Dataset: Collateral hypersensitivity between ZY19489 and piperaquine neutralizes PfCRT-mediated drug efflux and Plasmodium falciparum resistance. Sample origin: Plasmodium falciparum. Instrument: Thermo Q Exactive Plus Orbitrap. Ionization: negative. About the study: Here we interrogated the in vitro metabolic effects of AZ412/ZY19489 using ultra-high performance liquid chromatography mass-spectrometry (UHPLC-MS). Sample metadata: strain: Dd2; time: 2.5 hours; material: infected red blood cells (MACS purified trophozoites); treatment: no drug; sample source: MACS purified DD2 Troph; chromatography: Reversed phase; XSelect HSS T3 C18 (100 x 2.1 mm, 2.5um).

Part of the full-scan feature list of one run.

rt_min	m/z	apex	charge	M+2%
7.91	164.072	8.9e4	-	-
7.91	206.983	8.5e4	-	-
7.91	250.880	6.9e4	-	-
7.92	134.031	5.4e5	-	-
7.92	130.087	4.3e5	1	-
7.92	114.024	4.2e5	-	-
7.92	178.038	3.5e5	-	-
7.92	173.026	3.3e5	-	-
7.92	190.053	2.9e5	1	18
7.92	268.983	2.5e5	-	-
7.92	149.043	1.8e5	-	-
7.92	269.024	1.7e5	-	-
7.92	116.072	1.5e5	-	-
7.92	189.058	1.4e5	-	-
7.92	332.241	1.4e5	-	-
7.92	228.965	1.3e5	-	-
7.92	172.030	9.5e4	-	-
7.92	207.048	8.9e4	-	-
7.92	343.020	8.5e4	-	-
7.92	213.004	7.5e4	-	-
7.92	246.882	7.5e4	-	-
7.92	201.038	7.2e4	-	-
7.92	233.045	6.8e4	-	-
7.93	181.030	3.8e5	-	-
7.93	133.031	2.5e5	-	-
7.93	180.033	1.9e5	-	-
7.93	146.983	1.5e5	-	-
7.93	183.025	1.5e5	-	-
7.93	161.023	1.4e5	-	-
7.93	89.018	1.2e5	-	-
7.93	89.030	1.1e5	-	-
7.93	160.027	8.3e4	-	-
7.94	205.030	1.1e5	-	-
7.94	204.034	8.4e4	-	-
7.95	94.981	1.2e5	-	-
7.99	164.012	3.8e5	-	-
7.99	166.009	1.3e5	-	-
7.99	123.007	1.1e5	-	-
8.00	126.020	2.3e5	-	-
8.03	111.004	1.8e5	-	-
8.03	325.116	1.4e5	1	-
8.04	110.008	8.4e4	-	-
8.05	131.010	9.7e4	-	-
8.06	85.008	8.8e4	-	-
8.14	156.011	6.9e4	-	-
8.16	155.011	4.3e5	-	-
8.16	157.007	9.2e4	-	-
8.16	165.018	7.4e4	-	-
8.17	163.061	4.2e5	-	-
8.17	154.015	3.2e5	-	-
8.17	105.019	1.9e5	-	-
8.17	109.009	1.7e5	-	-
8.17	121.011	1.6e5	-	-
8.17	116.973	1.5e5	-	-
8.17	129.015	1.1e5	-	-
8.17	287.052	9.5e4	-	-
8.17	175.017	8.5e4	-	-
8.17	167.031	8.2e4	-	-
8.17	173.022	7.6e4	-	-
8.18	151.023	1.8e5	-	-
8.18	211.074	1.1e5	-	-
8.18	133.009	7.5e4	-	-
8.18	195.043	7.1e4	-	-
8.28	246.978	8.5e4	-	-
8.29	211.001	3.1e5	-	-
8.29	108.012	7.7e4	-	-
8.29	205.053	7.2e4	-	-
8.30	334.034	6.8e5	1	-
8.30	290.044	1.0e5	-	-
8.31	249.055	1.8e5	-	-
8.33	110.985	1.8e5	-	-
8.33	101.005	1.7e5	-	-
8.36	178.973	1.0e5	-	-
8.37	229.012	2.7e5	-	-
8.39	247.094	3.1e5	1	-
8.41	325.116	8.4e4	-	-
8.45	119.035	1.9e5	-	-
8.51	174.046	1.0e5	-	-
8.52	161.026	7.0e4	-	-
8.53	133.051	8.1e4	-	-
8.55	217.083	8.6e4	-	-
8.56	175.098	1.4e5	-	-
8.57	107.013	6.9e4	-	-
8.60	175.042	4.7e5	-	-
8.60	171.103	4.4e5	-	-
8.60	176.037	3.9e5	1	-
8.60	119.035	2.1e5	-	-
8.60	198.022	9.1e4	-	-
8.60	199.018	9.0e4	-	-
8.60	146.027	7.7e4	-	-
8.60	161.026	7.6e4	-	-
8.67	328.059	3.7e5	1	4
8.67	404.054	1.4e5	-	-
8.67	160.061	8.7e4	-	-
8.68	613.161	2.6e5	1	7
8.68	635.143	7.8e4	-	-
8.68	360.124	7.1e4	-	-
8.72	212.166	2.5e5	1	-
8.72	196.026	1.1e5	-	-
8.80	161.026	7.0e4	-	-
8.82	184.002	2.1e5	-	-
8.82	99.045	1.1e5	-	-
8.83	119.035	1.7e5	-	-
8.83	213.186	9.2e4	-	-
8.84	171.006	7.9e4	-	-
8.85	141.092	4.5e5	-	-
8.86	135.045	3.2e5	-	-
8.86	159.066	1.3e5	-	-
8.86	150.056	8.1e4	-	-
8.87	158.082	1.4e5	-	-
8.90	197.022	1.1e5	-	-
8.92	259.022	6.8e4	-	-
8.93	150.023	9.3e4	-	-
8.93	112.986	7.7e4	-	-
8.93	260.187	7.2e4	-	-
8.95	161.026	7.0e4	-	-
8.96	157.123	2.0e5	-	-
8.96	151.020	1.3e5	-	-
8.96	143.108	1.0e5	-	-
8.97	223.020	1.3e5	-	-
8.98	205.072	6.8e4	-	-
9.01	142.020	1.4e5	-	-
9.04	127.001	3.0e5	-	-
9.06	219.087	2.8e5	-	-
9.06	119.035	1.5e5	-	-
9.06	177.021	9.4e4	-	-
9.11	100.934	8.2e4	-	-
9.12	130.051	1.0e5	-	-
9.17	105.017	1.5e5	-	-
9.17	104.021	7.2e4	-	-
9.18	184.002	2.0e5	-	-
9.34	327.197	1.2e5	1	-
9.36	225.927	9.1e4	-	-
9.37	243.899	1.4e5	-	-
9.37	161.914	1.1e5	-	-
9.37	159.965	8.4e4	-	-
9.37	231.943	8.0e4	-	-
9.38	143.991	3.5e5	-	-
9.38	219.978	7.5e4	-	-
9.43	280.177	9.3e4	1	-
9.49	155.011	9.9e4	-	-
9.49	140.108	9.8e4	-	-
9.49	306.193	7.6e4	-	-
9.50	175.042	3.1e5	1	6
9.50	100.040	2.6e5	-	-
9.50	155.002	1.3e5	-	-
9.50	85.029	1.2e5	-	-
9.50	101.005	9.3e4	-	-
9.50	133.031	7.6e4	-	-
9.50	174.046	7.4e4	-	-
9.50	151.020	7.2e4	-	-
9.50	204.124	6.8e4	-	-
9.64	322.045	3.6e5	1	-
9.84	259.023	1.2e5	-	-
9.97	308.208	1.1e5	-	-
9.97	698.080	7.1e4	-	-
9.98	322.187	6.9e4	-	-
9.99	993.658	2.4e5	2	-
10.00	662.604	5.7e5	1	-
10.00	694.129	3.1e5	1	5
10.00	692.114	1.1e5	1	-
10.01	540.054	4.7e5	1	3
10.02	744.106	1.1e5	1	-
10.02	760.081	7.2e4	1	-
10.06	214.182	4.6e5	-	-
10.28	214.182	5.7e5	-	-
10.29	168.991	1.2e5	-	-
10.30	175.042	2.5e5	-	-
10.54	145.051	1.8e5	1	-
10.62	160.936	1.9e5	-	-
10.78	157.087	5.2e5	-	-
10.78	306.050	1.1e5	1	-
10.78	245.114	8.4e4	-	-
10.93	157.087	5.4e5	-	-
10.93	175.042	2.8e5	-	-
10.96	133.051	8.9e4	-	-
11.03	219.088	1.5e5	-	-
11.14	219.088	1.5e5	-	-
11.18	218.140	5.9e5	-	-
11.19	313.081	8.5e4	-	-
11.21	218.104	8.9e4	-	-
11.27	157.087	5.0e5	-	-
11.30	147.066	1.7e5	1	-
11.35	218.104	1.0e5	-	-
11.48	259.130	1.1e5	-	-
11.51	695.088	1.3e5	1	-
11.52	369.022	2.4e5	1	-
11.59	116.035	2.2e5	-	-
11.60	337.045	8.0e4	-	-
11.64	173.082	4.8e5	-	-
11.75	171.067	3.9e5	1	-
11.77	157.087	5.9e5	-	-
11.77	195.033	5.0e5	1	4
11.77	145.051	8.2e4	-	-
11.83	205.072	8.0e4	-	-
11.84	172.098	6.1e5	-	-
11.85	172.901	1.2e5	-	-
11.86	174.899	1.0e5	-	-
11.86	635.124	9.0e4	-	-
11.87	339.040	3.4e5	1	5
